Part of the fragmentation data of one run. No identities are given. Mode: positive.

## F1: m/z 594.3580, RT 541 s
MZ	121.0651	233.1971	314.1922	346.7922	520.5074	594.3589
relative abundance	3	3	3	3	3	100

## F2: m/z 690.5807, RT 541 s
MZ	165.0909	233.1944	266.2854	267.2876	277.2169	308.3074	309.3120	550.5220	690.5809
relative abundance	5	7	100	19	21	74	19	6	26

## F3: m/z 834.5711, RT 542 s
MZ	254.2133	663.5339	834.5708
relative abundance	1	1	100

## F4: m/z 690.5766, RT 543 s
MZ	147.0814	233.1909	266.2858	267.2884	277.2176	308.3076	309.3069	550.5192	690.5844
relative abundance	6	5	100	17	18	96	21	7	20

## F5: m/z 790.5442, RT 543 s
MZ	790.5441
relative abundance	100

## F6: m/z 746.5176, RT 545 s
MZ	240.2685	282.2920	746.5184
relative abundance	1	1	100

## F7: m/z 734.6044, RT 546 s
MZ	164.9215	165.0947	233.1937	266.2864	267.2897	277.2179	278.2199	308.3080	309.3101	310.3106	734.6055
relative abundance	4	4	14	100	17	10	5	99	35	4	50

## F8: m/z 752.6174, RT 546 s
MZ	133.0868	147.0816	233.1930	240.2700	241.2739	277.2171	282.2914	283.2954	748.5257	749.5287	750.5372	752.6154
relative abundance	4	5	8	84	16	15	100	18	8	41	7	63

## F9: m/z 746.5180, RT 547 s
MZ	240.2690	282.2928	746.5185
relative abundance	1	1	100

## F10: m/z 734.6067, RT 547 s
MZ	233.1920	234.1939	266.2863	267.2892	277.2164	308.3068	309.3108	734.6047
relative abundance	12	5	93	21	9	100	15	43

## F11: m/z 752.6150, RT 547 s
MZ	233.1873	240.2704	241.2728	277.2182	282.2926	283.2960	749.5283	752.6150
relative abundance	5	72	15	9	100	20	13	41

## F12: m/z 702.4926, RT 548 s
MZ	449.2878	702.4920
relative abundance	1	100

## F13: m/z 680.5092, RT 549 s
MZ	142.9382	233.1865	254.2113	254.2855	255.2145	262.2564	280.2651	284.8171	294.2861	298.2402	298.2911	299.2365	386.2086	498.3428	499.3485	536.5406	537.5460	538.5211	539.5245	540.5246	664.6205	677.4803
relative abundance	18	6	100	4	13	5	7	6	5	26	4	4	4	49	18	24	16	47	17	5	13	4

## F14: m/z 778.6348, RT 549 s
MZ	233.1924	266.2852	267.2893	277.2165	308.3069	309.3113	778.6312
relative abundance	6	79	10	15	100	21	49

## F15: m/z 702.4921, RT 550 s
MZ	267.0010	449.2896	450.2959	702.4918
relative abundance	1	1	1	100

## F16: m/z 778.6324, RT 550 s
MZ	233.1926	266.2862	267.2890	277.2179	308.3074	309.3103	778.6294
relative abundance	10	75	10	11	100	21	47

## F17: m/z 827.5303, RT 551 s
MZ	184.8925	226.2583	268.2795	546.6356	650.6569	663.5300	664.5359	827.5301
relative abundance	2	2	5	2	2	8	4	100

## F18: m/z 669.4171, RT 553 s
MZ	667.5693	669.4210
relative abundance	5	100

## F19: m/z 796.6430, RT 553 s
MZ	233.1902	240.2700	241.2748	264.2714	277.2167	282.2915	283.2934	796.6414
relative abundance	10	49	10	13	6	100	18	55

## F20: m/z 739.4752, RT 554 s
MZ	164.9211	184.8870	207.0941	235.0989	303.1267	346.7871	507.3403	508.3319	535.3485	736.5328	736.6021	737.4614	737.5369	739.4750
relative abundance	6	2	8	7	2	2	4	2	6	10	2	2	11	100

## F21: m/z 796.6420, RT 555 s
MZ	233.1908	240.2708	241.2748	264.2691	277.2180	282.2917	283.2940	796.6403
relative abundance	8	47	12	12	9	100	16	54

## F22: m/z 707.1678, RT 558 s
MZ	207.0319	223.0626	225.0618	226.0451	240.2744	269.0003	281.2945	282.2955	285.0091	299.0592	300.0626	301.0607	355.0729	356.0704	357.0694	358.0673	359.0300	360.0218	704.5264	705.4988	705.6207	707.1691
relative abundance	2	3	2	2	2	2	1	2	1	2	2	2	5	3	5	3	2	1	1	2	2	100

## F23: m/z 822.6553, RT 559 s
MZ	233.1906	266.2853	267.2897	277.2184	308.3080	309.3105	820.6672	822.6563
relative abundance	6	44	7	6	100	20	4	63

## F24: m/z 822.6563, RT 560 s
MZ	233.1921	266.2863	267.2887	277.2189	308.3086	309.3114	820.6673	822.6570
relative abundance	10	60	11	10	100	23	4	57

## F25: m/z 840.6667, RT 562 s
MZ	233.1918	240.2709	241.2719	277.2197	282.2924	283.2942	840.6661
relative abundance	6	56	8	7	100	14	60

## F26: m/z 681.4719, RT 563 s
MZ	105.0725	262.2532	280.2631	298.2721	326.3025	355.0724	537.5377	538.5207	539.5210	540.5274	664.6187	665.6269	681.4708
relative abundance	1	6	3	3	3	2	4	31	7	2	6	3	100

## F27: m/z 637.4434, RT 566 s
MZ	284.8127	494.4917	525.3179	634.1387	635.1445	635.4040	635.4570	637.4437
relative abundance	2	1	2	1	6	2	2	100

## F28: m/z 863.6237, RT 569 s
MZ	266.2864	267.2887	277.2197	308.3072	309.3086	860.5859	863.6245
relative abundance	45	6	7	100	13	4	60

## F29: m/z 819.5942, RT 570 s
MZ	266.2877	267.2905	284.8127	308.3079	309.3053	817.5737	819.5961
relative abundance	3	1	1	6	1	1	100

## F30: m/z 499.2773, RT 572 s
MZ	184.8884	346.7852	499.2763
relative abundance	10	5	100

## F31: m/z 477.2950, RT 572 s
MZ	147.1185	184.8903	242.8387	251.0495	253.0431	254.0442	309.1046	310.1111	363.1801	365.1688	366.1715	419.2258
relative abundance	7	17	5	5	100	9	78	21	5	44	7	7

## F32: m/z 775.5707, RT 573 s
MZ	184.8907	266.2872	284.8127	308.3083	348.0860	704.6108	705.6259	773.5452	775.5708
relative abundance	1	1	1	2	1	2	1	2	100

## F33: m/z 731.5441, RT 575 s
MZ	268.3034	310.3174	729.5322	731.5439
relative abundance	1	1	1	100

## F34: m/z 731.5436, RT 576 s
MZ	268.3011	284.8121	308.3078	310.3231	346.7887	588.5551	641.4416	729.5192	731.5436
relative abundance	8	2	1	7	1	2	1	1	100

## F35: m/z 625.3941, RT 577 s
MZ	477.9915	540.0063	558.0149	622.0289	623.0323	625.3928
relative abundance	6	14	5	100	25	12

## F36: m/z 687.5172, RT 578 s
MZ	262.2532	268.3008	325.3157	344.0473	666.6311	668.3531	669.3484	685.4324	687.5175
relative abundance	1	1	1	1	1	2	1	1	100

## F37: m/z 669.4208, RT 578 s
MZ	119.0876	184.8964	284.8201	309.2812	310.2868	666.4771	669.4183
relative abundance	3	2	3	5	2	2	100

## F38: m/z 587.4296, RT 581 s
MZ	184.8902	475.3123	558.0190	587.4284
relative abundance	1	1	1	100

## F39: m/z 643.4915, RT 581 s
MZ	165.0920	200.9555	216.9257	227.1288	346.7893	355.0702	587.5450	603.4235	640.4614	641.4767	641.5465	643.4897
relative abundance	2	1	2	1	2	2	3	1	1	1	1	100

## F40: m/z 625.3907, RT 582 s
MZ	477.9898	540.0082	622.0283	623.0314	625.3951
relative abundance	5	11	100	25	12

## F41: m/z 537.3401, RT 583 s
MZ	80.9491	82.9443	142.9392	184.8944	264.2704	281.2921	282.2814	283.2850	299.3091	355.0722	499.2724	537.3410
relative abundance	2	2	3	3	6	2	17	2	4	2	2	100

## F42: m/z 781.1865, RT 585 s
MZ	150.0532	266.9998	268.3033	269.3029	277.2152	281.0513	282.0538	299.0624	300.0640	301.0640	310.3226	311.3316	355.0704	356.0686	357.0698	371.1063	373.0981	429.0917	431.0952	779.0487	779.5599	781.1864
relative abundance	2	4	13	3	3	3	3	3	3	3	21	5	10	7	8	3	3	2	3	2	3	100

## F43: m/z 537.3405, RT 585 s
MZ	121.1011	142.9399	191.1705	227.2007	264.2675	266.2894	270.2800	281.2965	282.2812	283.2851	284.8106	299.3102	355.0667	499.2828	537.3412
relative abundance	1	2	2	3	5	2	1	5	17	2	2	2	1	2	100

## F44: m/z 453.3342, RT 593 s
MZ	184.8909	187.0376	188.0426	380.4204	450.2907	451.2942	453.3340
relative abundance	6	100	14	9	17	9	18

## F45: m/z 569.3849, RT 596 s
MZ	90.9767	121.1029	149.1339	184.8877	281.0544	282.2835	283.2829	284.2939	310.3127	311.3113	566.5234	569.3862
relative abundance	5	3	5	4	4	7	6	4	11	10	3	100

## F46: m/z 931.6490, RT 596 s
MZ	307.2621	308.2677	569.3853	931.6476
relative abundance	2	1	1	100

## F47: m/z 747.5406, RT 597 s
MZ	80.9482	162.9092	578.5026	744.4832	745.4924	747.5391
relative abundance	1	1	1	1	1	100

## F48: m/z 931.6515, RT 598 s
MZ	307.2643	799.4296	931.6481
relative abundance	2	1	100

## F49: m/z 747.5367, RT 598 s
MZ	80.9509	162.9079	216.9233	629.4565	744.5035	747.5375
relative abundance	3	6	3	4	4	100

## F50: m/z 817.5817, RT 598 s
MZ	282.2514	636.6220	651.5037	654.6342	738.5511	739.5478	740.5593	814.5656	815.5649	817.5818
relative abundance	4	2	5	2	19	7	6	4	2	100

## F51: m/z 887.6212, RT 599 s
MZ	307.2675	308.2701	887.6224
relative abundance	1	1	100

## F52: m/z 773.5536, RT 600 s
MZ	281.0540	355.0702	400.7458	445.1181	711.5229	773.5541
relative abundance	1	3	1	1	1	100

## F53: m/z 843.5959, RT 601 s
MZ	307.2648	308.2682	677.5080	678.5128	843.5953
relative abundance	1	1	1	1	100

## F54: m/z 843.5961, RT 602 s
MZ	307.2657	308.2673	677.5064	678.5105	843.5960
relative abundance	1	1	2	1	100

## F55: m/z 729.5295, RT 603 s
MZ	119.0877	339.2889	670.4200	670.4933	685.4464	727.5170	727.5905	729.5281
relative abundance	1	2	1	1	1	2	1	100

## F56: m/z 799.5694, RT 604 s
MZ	799.5697
relative abundance	100

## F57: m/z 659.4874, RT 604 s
MZ	80.9485	145.0625	163.0713	184.8910	238.2260	245.1522	251.2413	252.2431	280.2648	281.2668	309.2637	340.7808	356.2666	357.2788	358.2796	395.2847	396.2967	414.3110	588.4907	656.4926	657.4994	659.4864
relative abundance	4	10	3	5	3	3	8	8	4	7	7	3	9	13	8	5	4	3	4	21	8	100

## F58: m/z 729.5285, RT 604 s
MZ	119.0854	339.2917	342.7756	558.4855	559.4974	589.5086	659.5226	660.5242	669.4214	669.4734	685.4289	727.4841	727.5192	729.5282
relative abundance	3	4	2	3	3	3	3	2	3	4	5	3	3	100

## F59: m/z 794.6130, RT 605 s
MZ	277.2187	307.2645	308.2682	794.6137
relative abundance	6	100	27	21

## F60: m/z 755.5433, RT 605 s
MZ	269.2497	755.5441
relative abundance	1	100

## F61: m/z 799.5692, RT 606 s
MZ	635.4655	722.5527	799.5702
relative abundance	1	1	100

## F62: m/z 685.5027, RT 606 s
MZ	184.8909	190.9047	216.9243	262.2538	280.2675	682.6182	685.5021
relative abundance	1	1	1	1	1	1	100

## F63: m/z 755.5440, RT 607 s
MZ	755.5437
relative abundance	100

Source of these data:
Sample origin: Homo sapiens
Mass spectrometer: maXis
Preparation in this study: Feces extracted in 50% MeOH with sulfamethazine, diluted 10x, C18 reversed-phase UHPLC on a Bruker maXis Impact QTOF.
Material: feces
Treatment: no buffer
Method: C18 RP-UHPLC, Bruker maXis Impact
Extract: 50% methanol
Clinical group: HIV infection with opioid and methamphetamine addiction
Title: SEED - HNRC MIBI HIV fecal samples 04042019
